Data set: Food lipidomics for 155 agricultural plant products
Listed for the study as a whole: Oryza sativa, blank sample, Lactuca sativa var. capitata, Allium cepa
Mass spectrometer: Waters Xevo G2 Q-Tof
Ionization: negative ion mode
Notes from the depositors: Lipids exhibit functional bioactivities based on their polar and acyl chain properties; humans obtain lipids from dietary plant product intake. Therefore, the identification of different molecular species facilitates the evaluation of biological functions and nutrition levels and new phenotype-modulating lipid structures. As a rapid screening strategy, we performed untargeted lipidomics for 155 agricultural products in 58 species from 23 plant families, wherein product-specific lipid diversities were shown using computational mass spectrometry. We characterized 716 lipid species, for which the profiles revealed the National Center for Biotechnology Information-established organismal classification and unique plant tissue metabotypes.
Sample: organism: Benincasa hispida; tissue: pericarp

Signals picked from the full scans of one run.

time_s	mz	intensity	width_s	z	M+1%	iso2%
825	180.921	5.1e2	4	-	-	-
825	160.842	4.3e2	6	-	-	-
825	189.861	3.9e2	3	-	-	-
825	102.949	1.7e2	1	-	-	-
826	146.968	2.3e2	3	-	-	-
826	144.881	2.9e2	2	-	-	-
826	168.886	2.8e2	3	-	-	-
826	206.974	2.2e2	2	-	-	-
826	201.805	2.1e2	3	-	-	-
827	148.052	2.5e2	3	-	-	-
827	221.842	4.5e2	3	-	-	-
828	189.858	4.0e2	1	-	-	-
828	144.883	3.2e2	1	-	-	-
828	132.870	5.0e2	1	-	-	-
828	178.978	2.6e2	2	-	-	-
828	243.898	2.4e2	4	-	-	-
828	107.024	2.2e2	1	-	-	-
828	162.840	3.2e2	4	-	-	-
828	142.881	2.0e2	2	-	-	-
828	672.468	1.8e2	1	-	-	-
829	168.891	4.4e2	2	-	-	-
829	322.717	3.5e2	3	-	-	-
829	102.950	2.8e2	3	-	-	-
829	276.735	1.8e2	2	-	-	-
829	187.861	5.7e2	9	-	-	-
830	214.880	3.4e2	1	-	-	-
830	274.743	3.0e2	3	-	-	-
830	132.865	4.3e2	2	-	-	-
830	199.805	3.8e2	4	-	-	-
830	106.041	2.4e2	3	-	-	-
831	214.885	3.2e2	1	-	-	-
831	134.869	3.0e2	2	-	-	-
831	160.842	3.7e2	3	-	-	-
831	223.840	5.6e2	2	-	-	-
831	219.844	4.6e2	4	-	-	-
832	195.810	4.4e2	3	-	-	-
832	168.889	3.4e2	1	-	-	-
832	136.054	2.7e2	2	-	-	-
832	671.476	2.0e2	1	-	-	-
832	341.055	2.8e2	1	-	-	-
